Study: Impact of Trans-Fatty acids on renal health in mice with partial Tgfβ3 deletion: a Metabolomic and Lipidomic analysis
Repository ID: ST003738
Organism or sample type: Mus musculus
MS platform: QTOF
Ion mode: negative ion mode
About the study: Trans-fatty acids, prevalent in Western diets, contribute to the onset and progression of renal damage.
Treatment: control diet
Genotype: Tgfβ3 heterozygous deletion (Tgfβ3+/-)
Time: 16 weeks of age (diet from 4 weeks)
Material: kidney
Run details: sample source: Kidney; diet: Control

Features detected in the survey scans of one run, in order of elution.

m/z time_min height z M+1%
826.523 7.85 1.6e3 1 55
736.516 7.85 1.1e3 - -
523.989 7.86 1.1e3 - -
714.471 7.86 1.0e3 1 57
401.975 7.86 9.0e2 - -
429.048 7.88 2.3e3 - -
357.027 7.88 1.6e3 - -
534.021 7.88 1.3e3 - -
771.501 7.90 1.2e3 - -
447.976 7.91 3.3e3 - -
883.552 7.93 1.2e3 - -
802.522 7.98 1.9e3 - -
579.390 8.00 1.1e3 - -
856.505 8.00 1.0e3 - -
375.951 8.01 3.3e3 - -
859.550 8.01 1.4e3 - -
699.123 8.01 1.1e3 - -
393.172 8.01 1.0e3 - -
420.842 8.01 1.0e3 - -
254.937 8.08 3.1e3 - -
671.030 8.08 9.7e2 - -
794.497 8.10 1.4e3 - -
858.546 8.11 2.6e3 - -
803.524 8.11 9.4e2 - -
836.542 8.15 9.7e2 - -
931.517 8.18 1.2e3 1 68
151.895 8.18 9.0e2 - -
299.936 8.20 2.8e3 - -
176.953 8.20 1.1e3 - -
377.948 8.20 1.0e3 - -
890.574 8.21 1.0e3 - -
846.548 8.25 9.8e2 - -
820.513 8.25 9.1e2 - -
430.048 8.26 9.4e2 - -
180.917 8.28 1.3e3 - -
181.927 8.30 1.6e3 - -
180.900 8.30 1.1e3 - -
256.953 8.31 1.2e3 - -
726.120 8.31 1.1e3 - -
420.845 8.31 1.0e3 - -
255.232 8.33 8.9e2 - -
758.497 8.35 3.2e3 - -
830.553 8.35 2.3e3 1 47
331.027 8.35 9.3e2 - -
682.058 8.36 1.3e3 - -
745.048 8.38 1.4e3 - -
259.022 8.38 9.8e2 - -
114.934 8.38 9.1e2 - -
759.500 8.40 1.9e3 1 37
796.513 8.41 3.2e3 1 46
448.976 8.41 1.4e3 - -
352.859 8.43 1.4e3 - -
275.905 8.43 8.9e2 - -
754.077 8.46 2.9e3 - -
237.020 8.46 9.0e2 - -
828.538 8.50 1.8e3 - -
740.487 8.50 1.1e3 - -
225.006 8.53 9.9e2 - -
727.118 8.53 9.1e2 - -
885.566 8.55 1.0e3 - -
180.900 8.56 1.0e3 - -
958.497 8.60 1.1e3 - -
330.954 8.61 1.8e3 - -
744.048 8.63 1.9e3 - -
374.955 8.68 2.3e3 - -
755.078 8.68 1.9e3 - -
859.505 8.68 1.0e3 - -
884.562 8.70 1.8e3 - -
746.045 8.71 1.6e3 - -
355.987 8.75 1.2e3 - -
97.932 8.75 9.3e2 - -
774.524 8.78 9.0e2 - -
328.956 8.80 3.3e3 - -
522.993 8.80 1.0e3 - -
810.524 8.80 1.0e3 - -
289.909 8.81 9.4e2 - -
772.510 8.81 9.2e2 - -
413.003 8.85 1.3e3 1 38
363.928 8.85 1.1e3 - -
714.471 8.85 9.7e2 - -
255.942 8.86 1.1e3 - -
248.081 8.86 9.5e2 - -
283.008 8.88 9.5e2 - -
239.907 8.90 1.1e3 - -
816.538 8.91 3.0e3 - -
256.934 8.91 1.3e3 - -
712.456 8.91 1.2e3 1 46
956.984 8.96 2.7e3 2 78
146.959 8.96 1.3e3 - -
381.987 9.00 2.3e3 - -
798.527 9.01 2.0e3 1 51
917.539 9.01 1.3e3 1 61
310.965 9.03 1.6e3 - -
385.982 9.06 3.5e3 - -
752.487 9.06 1.5e3 1 56
886.578 9.06 1.3e3 - -
861.515 9.06 9.3e2 - -
900.563 9.08 9.9e2 - -
862.578 9.10 1.3e3 1 58
887.580 9.11 9.5e2 - -
597.011 9.11 9.4e2 - -
402.976 9.13 9.5e2 - -
860.561 9.15 1.8e3 1 53
817.542 9.15 1.3e3 - -
818.551 9.16 2.6e3 1 52
301.932 9.20 1.3e3 - -
818.067 9.20 1.0e3 - -
754.502 9.25 2.4e3 - -
800.513 9.26 9.8e2 - -
521.993 9.28 2.0e3 - -
820.065 9.28 1.0e3 2 61
755.507 9.31 1.3e3 - -
864.537 9.31 9.9e2 - -
444.021 9.31 9.5e2 - -
948.990 9.33 3.1e3 2 85
310.931 9.33 1.7e3 - -
840.538 9.33 1.4e3 1 59
971.992 9.33 1.3e3 2 97
295.993 9.33 1.1e3 - -
218.868 9.36 1.1e3 - -
160.989 9.40 1.5e3 - -
159.981 9.40 1.4e3 - -
239.904 9.41 1.6e3 - -
94.918 9.41 1.0e3 - -
93.909 9.43 2.9e3 - -
135.902 9.43 2.9e3 - -
514.276 9.43 2.9e3 1 51
560.215 9.43 2.7e3 1 35
495.324 9.43 2.3e3 1 32
564.252 9.43 1.7e3 1 39
531.239 9.43 1.3e3 1 34
850.953 9.43 1.0e3 - -
529.238 9.43 1.0e3 - -
137.900 9.43 1.0e3 - -
68.996 9.43 9.8e2 - -
530.241 9.43 9.3e2 - -
597.304 9.43 9.3e2 - -
211.916 9.43 9.1e2 - -
976.945 9.43 9.1e2 - -
887.671 9.45 3.3e3 1 64
304.914 9.45 3.1e3 - -
552.268 9.45 2.4e3 1 33
548.186 9.45 2.2e3 1 39
352.858 9.45 2.2e3 - -
486.277 9.45 2.0e3 1 35
338.875 9.45 1.5e3 - -
397.227 9.45 1.3e3 - -
611.320 9.45 1.2e3 1 36
172.867 9.45 9.0e2 - -
546.189 9.46 2.0e3 - -
554.223 9.46 1.6e3 - -
61.989 9.46 1.2e3 - -
528.238 9.46 1.1e3 - -
150.963 9.46 9.8e2 - -
160.975 9.46 9.0e2 - -
221.025 9.48 1.4e3 - -
122.931 9.48 1.1e3 - -
635.411 9.48 1.1e3 - -
180.900 9.50 1.4e3 - -
288.936 9.50 1.3e3 - -
420.844 9.50 1.2e3 - -
373.045 9.50 9.2e2 - -
269.131 9.51 1.7e3 - -
164.929 9.51 1.6e3 - -
974.933 9.51 1.1e3 - -
547.193 9.51 9.3e2 - -
225.006 9.56 1.2e3 - -
740.486 9.58 2.1e3 1 45
292.983 9.60 9.4e2 - -
802.503 9.61 9.9e2 - -
920.594 9.66 2.3e3 - -
792.493 9.70 1.2e3 1 57
874.586 9.70 1.0e3 1 62
883.552 9.70 9.7e2 - -
352.859 9.73 1.8e3 - -
867.556 9.73 9.5e2 - -
117.930 9.75 1.5e3 - -
146.961 9.75 1.2e3 - -
693.494 9.75 1.0e3 - -
921.598 9.76 1.3e3 - -
756.076 9.78 1.5e3 - -
255.944 9.78 9.1e2 - -
682.057 9.83 1.2e3 - -
742.502 9.85 2.9e3 - -
725.122 9.85 1.3e3 - -
352.870 9.85 1.1e3 - -
262.859 9.85 1.0e3 - -
820.517 9.85 9.2e2 - -
915.599 9.85 9.2e2 - -
804.518 9.86 1.3e3 - -
293.987 9.90 1.9e3 - -
743.506 9.90 1.3e3 - -
842.552 9.93 2.4e3 - -
225.916 9.95 1.2e3 - -
252.997 9.96 2.4e3 - -
403.048 9.96 1.2e3 - -
255.233 9.96 8.9e2 - -
180.988 9.98 3.4e3 - -
830.554 9.98 2.9e3 - -
146.958 10.00 1.5e3 - -
843.556 10.01 1.3e3 - -
256.934 10.03 1.3e3 - -
429.048 10.05 1.9e3 - -
357.027 10.06 1.4e3 - -
760.493 10.06 9.7e2 1 50
886.580 10.08 1.3e3 - -
180.917 10.08 1.3e3 - -
831.558 10.10 1.4e3 - -
773.142 10.10 9.8e2 - -
255.011 10.11 3.3e3 - -
844.486 10.13 1.3e3 1 62
236.950 10.13 1.0e3 - -
549.338 10.15 1.3e3 1 42
558.234 10.18 1.8e3 1 36
430.007 10.18 1.2e3 - -
858.587 10.18 9.6e2 - -
248.081 10.18 9.5e2 - -
568.262 10.20 1.4e3 1 38
746.045 10.20 1.4e3 - -
352.859 10.23 1.7e3 - -
444.021 10.23 1.0e3 - -
570.235 10.26 1.1e3 - -
859.500 10.26 1.0e3 1 64
226.966 10.28 1.4e3 - -
899.530 10.28 1.3e3 1 68
861.515 10.28 1.2e3 - -
762.507 10.30 1.1e3 - -
580.262 10.30 1.0e3 1 40
433.966 10.30 9.6e2 - -
244.973 10.30 8.9e2 - -
744.047 10.31 1.7e3 - -
239.904 10.31 1.0e3 - -
244.971 10.31 9.8e2 - -
800.137 10.33 1.3e3 - -
97.932 10.33 1.1e3 - -
340.985 10.33 9.5e2 - -
597.011 10.33 9.5e2 - -
561.338 10.33 9.0e2 - -
292.982 10.35 1.0e3 - -
917.539 10.36 1.2e3 1 72
294.954 10.36 9.8e2 - -
738.510 10.40 1.2e3 1 47
339.988 10.46 1.9e3 - -
330.954 10.51 1.4e3 - -
651.104 10.51 1.0e3 - -
330.031 10.55 1.1e3 - -
755.504 10.56 1.0e3 - -
1084.662 10.58 1.9e3 1 71
799.140 10.58 1.7e3 - -
221.975 10.58 1.2e3 - -
292.984 10.58 9.5e2 - -
1038.657 10.60 2.1e3 1 64
819.067 10.60 1.5e3 - -
786.504 10.60 1.3e3 - -
173.871 10.63 1.1e3 - -
901.545 10.65 1.5e3 - -
1225.742 10.65 1.4e3 1 80
850.559 10.65 1.2e3 - -
449.971 10.66 1.7e3 - -
430.048 10.66 9.3e2 - -
383.353 10.68 1.3e3 - -
239.905 10.70 1.0e3 - -
752.487 10.71 1.4e3 - -
577.086 10.71 1.2e3 - -
225.006 10.71 1.2e3 - -
233.861 10.71 9.5e2 - -
670.029 10.78 1.7e3 - -
869.573 10.78 1.3e3 - -
804.544 10.78 1.1e3 - -
295.992 10.80 1.3e3 - -
672.027 10.81 1.1e3 - -
742.503 10.83 3.4e3 1 53
812.541 10.83 1.1e3 - -
742.543 10.86 1.9e3 - -
1051.943 10.86 1.2e3 - -
801.136 10.86 1.2e3 - -
758.533 10.86 9.8e2 - -
990.599 10.88 9.6e2 - -
794.511 10.90 2.7e3 1 48
876.604 10.90 2.4e3 1 48
292.984 10.90 9.7e2 - -
743.543 10.91 8.9e2 - -
459.004 10.93 2.5e3 - -
868.569 10.93 2.5e3 - -
788.524 10.93 1.2e3 - -
160.842 10.95 1.4e3 - -
740.487 10.96 3.3e3 1 51
719.533 10.96 1.7e3 1 52
800.534 10.96 9.6e2 - -
820.064 10.98 1.8e3 - -
804.520 10.98 1.3e3 - -
745.048 10.98 1.2e3 - -
225.006 10.98 9.6e2 - -
352.860 11.01 1.7e3 - -
256.935 11.01 1.6e3 - -
844.568 11.01 1.5e3 - -
804.562 11.01 9.2e2 - -
840.540 11.03 1.1e3 - -
254.937 11.08 3.4e3 - -
503.067 11.08 1.3e3 - -
239.905 11.08 1.0e3 - -
255.942 11.10 1.2e3 - -
196.920 11.11 9.1e2 - -
781.521 11.13 2.5e3 - -
1022.661 11.13 1.2e3 1 59
533.022 11.15 1.9e3 - -
365.889 11.16 9.4e2 - -
845.571 11.18 9.5e2 - -
806.533 11.20 1.2e3 - -
818.066 11.21 2.1e3 - -
866.552 11.21 2.0e3 1 51
846.583 11.21 1.3e3 - -
158.892 11.26 9.2e2 - -
281.967 11.26 9.1e2 - -
764.522 11.28 1.0e3 - -
447.975 11.33 3.5e3 - -
864.537 11.33 1.0e3 - -
821.063 11.35 1.2e3 - -
818.538 11.35 9.5e2 1 63
175.962 11.36 9.1e2 - -
974.602 11.38 1.1e3 1 55
831.093 11.38 1.0e3 - -
1047.937 11.40 1.1e3 - -
846.500 11.45 2.2e3 1 44
292.986 11.46 1.1e3 - -
815.544 11.46 9.1e2 - -
875.512 11.46 9.1e2 - -
685.529 11.48 2.6e3 1 44
865.507 11.48 2.0e3 1 57
891.477 11.48 1.0e3 - -
714.553 11.48 9.1e2 - -
735.521 11.48 8.9e2 - -
671.030 11.50 9.6e2 - -
761.558 11.50 9.3e2 - -
129.867 11.51 1.1e3 - -
797.517 11.51 1.0e3 - -
890.473 11.51 1.0e3 - -
328.956 11.53 3.6e3 - -
814.106 11.53 9.3e2 - -
370.003 11.55 2.3e3 - -
760.557 11.55 1.8e3 - -
413.003 11.55 1.2e3 - -
881.523 11.56 1.7e3 1 61
814.541 11.58 2.4e3 - -
256.953 11.58 1.1e3 - -
738.509 11.58 9.0e2 - -
401.975 11.60 9.3e2 - -
352.860 11.61 1.6e3 - -
522.992 11.61 1.1e3 - -
878.088 11.61 1.0e3 - -
817.501 11.63 2.2e3 1 55
301.932 11.63 1.4e3 - -
842.528 11.65 1.3e3 - -
841.503 11.65 1.1e3 - -
160.977 11.65 1.0e3 - -
598.008 11.66 1.1e3 - -
225.006 11.66 9.7e2 - -
758.614 11.66 9.1e2 - -
180.917 11.68 1.1e3 - -
289.907 11.70 9.1e2 - -
292.982 11.71 9.5e2 - -
822.062 11.71 9.4e2 - -
460.002 11.73 1.5e3 - -
794.531 11.75 2.1e3 1 72
842.515 11.76 1.1e3 - -
218.984 11.76 8.9e2 - -
793.502 11.78 1.5e3 - -
291.883 11.80 9.3e2 - -
376.951 11.85 1.3e3 - -
363.928 11.85 1.1e3 - -
734.553 11.86 2.0e3 - -
596.010 11.86 1.7e3 - -
770.529 11.88 2.7e3 1 57
420.844 11.88 1.3e3 - -
326.903 11.88 9.8e2 - -
225.006 11.88 9.2e2 - -
140.900 11.90 9.4e2 - -
765.574 11.91 1.5e3 - -
120.938 11.91 9.8e2 - -
842.547 11.91 9.7e2 - -
211.021 11.95 1.0e3 - -
282.011 11.98 1.2e3 - -
763.560 12.00 2.4e3 - -
870.584 12.00 1.3e3 1 67
625.107 12.01 9.3e2 - -
329.958 12.05 1.3e3 - -
721.526 12.05 1.2e3 1 55
292.984 12.06 9.8e2 - -
899.529 12.08 1.2e3 1 49
110.984 12.08 1.2e3 - -
686.476 12.08 8.8e2 - -
448.976 12.10 1.4e3 - -
402.976 12.11 9.2e2 - -
239.905 12.11 9.2e2 - -
180.900 12.13 1.2e3 - -
764.524 12.13 9.8e2 - -
812.547 12.13 9.6e2 - -
523.989 12.15 1.3e3 - -
162.839 12.16 1.0e3 - -
121.029 12.16 9.2e2 - -
